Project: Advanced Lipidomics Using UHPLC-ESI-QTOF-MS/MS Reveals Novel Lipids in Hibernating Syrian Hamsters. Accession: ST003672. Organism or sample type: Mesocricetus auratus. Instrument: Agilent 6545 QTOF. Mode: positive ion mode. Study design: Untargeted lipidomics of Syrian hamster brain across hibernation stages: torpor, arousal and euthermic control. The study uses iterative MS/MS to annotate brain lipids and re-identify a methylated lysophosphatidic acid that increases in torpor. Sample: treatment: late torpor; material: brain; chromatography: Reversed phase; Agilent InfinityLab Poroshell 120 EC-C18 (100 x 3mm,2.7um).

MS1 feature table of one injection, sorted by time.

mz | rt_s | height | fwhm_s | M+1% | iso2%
510.488 | 428 | 9.4e2 | 9 | 37 | -
838.539 | 428 | 8.7e2 | 7 | 52 | -
558.425 | 428 | 8.1e2 | 62 | - | -
730.537 | 428 | 7.5e2 | 12 | - | -
532.470 | 428 | 7.0e2 | 6 | - | -
495.488 | 428 | 6.7e2 | 25 | - | -
492.477 | 428 | 5.9e2 | 6 | - | -
382.280 | 428 | 5.1e2 | 34 | - | -
129.109 | 429 | 6.8e2 | 126 | - | -
885.545 | 429 | 6.6e2 | 13 | 69 | -
610.576 | 429 | 5.2e2 | 22 | - | -
479.404 | 429 | 4.7e2 | 10 | - | -
151.121 | 429 | 4.6e2 | 7 | - | -
256.173 | 429 | 4.4e2 | 6 | - | -
603.534 | 430 | 1.6e3 | 10 | 47 | -
211.145 | 430 | 5.0e2 | 11 | - | -
160.133 | 430 | 4.5e2 | 44 | - | -
110.084 | 433 | 5.6e2 | 10 | - | -
132.138 | 433 | 5.3e2 | 72 | - | -
190.125 | 433 | 5.1e2 | 81 | - | -
716.549 | 434 | 7.2e2 | 30 | - | -
713.567 | 435 | 2.0e3 | 15 | 53 | -
445.305 | 435 | 9.9e2 | 16 | - | -
667.527 | 435 | 8.7e2 | 8 | 66 | -
311.184 | 435 | 5.4e2 | 15 | - | -
591.601 | 435 | 5.2e2 | 22 | - | -
465.331 | 435 | 4.6e2 | 16 | - | -
584.534 | 435 | 4.5e2 | 19 | - | -
973.515 | 436 | 1.8e3 | 8 | 55 | -
953.510 | 436 | 9.8e2 | 8 | 57 | -
761.627 | 436 | 8.1e2 | 6 | - | -
397.304 | 436 | 7.9e2 | 21 | - | -
699.550 | 436 | 7.4e2 | 15 | - | -
814.607 | 436 | 6.6e2 | 11 | - | -
700.554 | 436 | 5.8e2 | 6 | - | -
361.223 | 436 | 5.8e2 | 199 | - | -
226.183 | 436 | 4.9e2 | 18 | - | -
532.412 | 436 | 4.7e2 | 15 | - | -
1013.531 | 437 | 2.5e3 | 7 | 55 | -
1119.475 | 437 | 2.3e3 | 8 | 66 | 25
672.538 | 437 | 1.6e3 | 10 | 63 | -
766.559 | 437 | 1.2e3 | 4 | - | -
658.524 | 437 | 1.2e3 | 6 | - | -
881.601 | 437 | 9.2e2 | 6 | - | -
989.485 | 437 | 7.9e2 | 6 | - | -
1016.505 | 437 | 7.4e2 | 8 | 73 | -
744.557 | 437 | 6.1e2 | 12 | - | -
583.323 | 437 | 6.1e2 | 5 | - | -
1039.524 | 437 | 6.0e2 | 9 | 65 | -
890.639 | 437 | 5.5e2 | 5 | - | -
1035.516 | 437 | 5.3e2 | 6 | - | -
823.549 | 437 | 5.2e2 | 4 | - | -
794.569 | 437 | 5.1e2 | 12 | - | -
1095.533 | 437 | 4.6e2 | 5 | - | -
485.356 | 437 | 4.4e2 | 21 | - | -
756.553 | 438 | 2.6e3 | 15 | 51 | 20
832.584 | 438 | 1.9e3 | 7 | 60 | -
381.315 | 438 | 1.9e3 | 7 | 35 | -
771.514 | 438 | 1.7e3 | 9 | 59 | -
856.585 | 438 | 1.2e3 | 8 | 69 | -
651.534 | 438 | 1.2e3 | 20 | 56 | -
793.496 | 438 | 1.1e3 | 9 | 47 | -
749.533 | 438 | 1.1e3 | 6 | - | -
459.324 | 438 | 9.7e2 | 13 | - | -
186.995 | 438 | 7.4e2 | 43 | - | -
620.469 | 438 | 7.2e2 | 5 | - | -
840.573 | 438 | 7.1e2 | 5 | - | -
925.518 | 438 | 7.0e2 | 5 | - | -
1029.519 | 438 | 6.0e2 | 7 | - | -
1201.476 | 438 | 5.5e2 | 7 | - | -
440.358 | 438 | 4.6e2 | 70 | - | -
383.330 | 439 | 1.9e3 | 10 | - | -
564.430 | 439 | 7.7e2 | 11 | - | -
228.195 | 439 | 6.8e2 | 29 | - | -
336.311 | 439 | 6.4e2 | 49 | - | -
386.381 | 439 | 6.3e2 | 14 | - | -
659.516 | 439 | 6.2e2 | 36 | - | -
559.429 | 439 | 6.2e2 | 19 | - | -
914.638 | 439 | 5.5e2 | 6 | - | -
728.520 | 440 | 2.0e3 | 9 | 66 | -
544.456 | 440 | 1.6e3 | 21 | 52 | -
742.583 | 440 | 1.6e3 | 7 | 71 | -
782.569 | 440 | 1.4e3 | 7 | - | -
724.570 | 440 | 1.0e3 | 7 | - | -
686.555 | 440 | 1.0e3 | 9 | 57 | -
385.345 | 440 | 7.4e2 | 9 | - | -
427.385 | 440 | 6.0e2 | 13 | - | -
344.301 | 440 | 5.6e2 | 12 | - | -
815.608 | 440 | 5.0e2 | 9 | - | -
800.635 | 441 | 1.4e3 | 10 | 73 | -
411.319 | 441 | 8.0e2 | 10 | - | -
263.081 | 441 | 6.0e2 | 14 | - | -
632.436 | 441 | 5.1e2 | 7 | - | -
606.459 | 441 | 4.4e2 | 16 | - | -
415.274 | 442 | 2.9e3 | 15 | - | -
653.548 | 442 | 5.4e2 | 4 | - | -
444.308 | 443 | 2.9e3 | 15 | - | -
590.598 | 443 | 1.1e3 | 25 | - | -
666.602 | 443 | 9.1e2 | 22 | 66 | -
641.546 | 443 | 6.1e2 | 14 | - | -
548.503 | 443 | 5.8e2 | 28 | - | -
516.424 | 443 | 5.7e2 | 14 | - | -
587.463 | 443 | 4.4e2 | 12 | - | -
396.308 | 444 | 2.4e3 | 16 | - | -
905.291 | 444 | 2.1e3 | 8 | 79 | 70
727.581 | 444 | 1.5e3 | 15 | 47 | -
892.617 | 444 | 1.2e3 | 7 | 43 | -
410.436 | 444 | 7.5e2 | 57 | - | -
421.361 | 444 | 7.3e2 | 36 | - | -
1172.438 | 444 | 6.3e2 | 16 | 66 | -
883.604 | 444 | 5.8e2 | 8 | - | -
383.269 | 444 | 5.7e2 | 33 | - | -
629.503 | 444 | 5.5e2 | 12 | - | -
190.125 | 444 | 5.4e2 | 40 | - | -
529.423 | 444 | 5.4e2 | 8 | - | -
122.054 | 444 | 4.9e2 | 35 | - | -
715.510 | 444 | 4.6e2 | 11 | - | -
165.136 | 444 | 4.6e2 | 7 | - | -
1090.436 | 445 | 1.9e3 | 17 | 63 | 33
864.267 | 445 | 1.7e3 | 8 | 80 | 71
700.569 | 445 | 1.0e3 | 11 | - | -
416.277 | 445 | 9.2e2 | 14 | - | -
471.323 | 445 | 6.2e2 | 6 | - | -
1066.492 | 445 | 5.2e2 | 16 | - | -
808.509 | 445 | 4.9e2 | 14 | - | -
558.485 | 446 | 2.3e3 | 8 | 37 | -
758.625 | 446 | 2.2e3 | 8 | 43 | -
722.553 | 446 | 1.5e3 | 9 | 53 | -
682.555 | 446 | 9.9e2 | 8 | 65 | -
874.496 | 446 | 8.2e2 | 18 | - | -
987.469 | 446 | 8.0e2 | 16 | - | -
896.478 | 446 | 6.9e2 | 26 | - | -
515.347 | 446 | 6.8e2 | 28 | - | -
1673.081 | 446 | 6.2e2 | 10 | - | -
1024.482 | 446 | 6.0e2 | 13 | - | -
665.445 | 446 | 5.6e2 | 13 | - | -
337.147 | 446 | 4.8e2 | 22 | - | -
499.409 | 446 | 4.6e2 | 4 | - | -
370.387 | 446 | 4.6e2 | 21 | - | -
989.505 | 446 | 4.4e2 | 9 | - | -
536.503 | 447 | 2.9e3 | 7 | 43 | -
585.482 | 447 | 1.7e3 | 29 | 47 | -
518.493 | 447 | 1.7e3 | 8 | 39 | -
882.600 | 447 | 1.2e3 | 11 | - | -
1000.475 | 447 | 9.7e2 | 14 | 57 | -
944.478 | 447 | 8.5e2 | 17 | 41 | -
178.132 | 447 | 7.1e2 | 15 | - | -
497.466 | 447 | 5.4e2 | 61 | - | -
960.449 | 447 | 5.4e2 | 15 | 62 | -
333.299 | 447 | 4.8e2 | 35 | - | -
965.484 | 448 | 8.9e2 | 12 | 55 | -
865.522 | 448 | 5.6e2 | 7 | - | -
616.464 | 448 | 5.5e2 | 105 | - | -
936.550 | 448 | 5.4e2 | 5 | - | -
202.179 | 448 | 5.2e2 | 33 | - | -
1082.488 | 448 | 4.6e2 | 8 | - | -
784.509 | 449 | 3.4e3 | 19 | 60 | -
603.534 | 449 | 1.8e3 | 13 | 50 | -
540.302 | 449 | 5.1e2 | 10 | - | -
126.127 | 449 | 4.8e2 | 54 | - | -
916.578 | 449 | 4.5e2 | 11 | - | -
806.493 | 450 | 2.1e3 | 13 | 49 | -
828.474 | 450 | 1.2e3 | 17 | 50 | -
986.496 | 450 | 7.5e2 | 16 | - | -
1069.467 | 450 | 6.6e2 | 15 | - | -
1672.076 | 450 | 5.9e2 | 14 | - | -
886.512 | 450 | 4.7e2 | 5 | - | -
942.481 | 451 | 9.0e2 | 21 | - | -
772.527 | 451 | 7.6e2 | 8 | 59 | -
149.100 | 451 | 5.8e2 | 105 | - | -
477.310 | 451 | 5.7e2 | 50 | - | -
1574.912 | 451 | 5.6e2 | 6 | - | -
910.476 | 451 | 5.6e2 | 15 | - | -
797.530 | 451 | 5.6e2 | 10 | - | -
1596.895 | 451 | 5.4e2 | 6 | 81 | -
566.427 | 451 | 5.2e2 | 75 | - | -
850.605 | 452 | 5.9e2 | 8 | - | -
1194.816 | 453 | 1.9e3 | 8 | 102 | 38
861.535 | 453 | 9.9e2 | 19 | - | -
211.143 | 453 | 5.3e2 | 46 | - | -
897.481 | 453 | 4.5e2 | 15 | - | -
751.572 | 454 | 1.6e3 | 10 | 56 | -
857.601 | 454 | 7.5e2 | 10 | - | -
799.548 | 454 | 6.5e2 | 7 | - | -
542.514 | 454 | 5.7e2 | 9 | - | -
746.512 | 454 | 4.7e2 | 7 | - | -
629.541 | 454 | 4.4e2 | 6 | - | -
816.574 | 455 | 8.4e2 | 7 | 56 | -
821.529 | 455 | 7.8e2 | 8 | 64 | -
334.223 | 455 | 5.6e2 | 49 | - | -
943.486 | 455 | 4.9e2 | 28 | - | -
252.123 | 456 | 6.8e2 | 37 | - | -
192.138 | 456 | 6.0e2 | 87 | - | -
165.965 | 456 | 5.2e2 | 9 | - | -
796.524 | 456 | 4.6e2 | 7 | - | -
468.488 | 457 | 9.6e2 | 42 | - | -
338.255 | 457 | 6.4e2 | 107 | - | -
381.339 | 457 | 4.7e2 | 15 | - | -
479.405 | 458 | 6.3e2 | 47 | - | -
862.539 | 459 | 1.5e3 | 11 | 70 | -
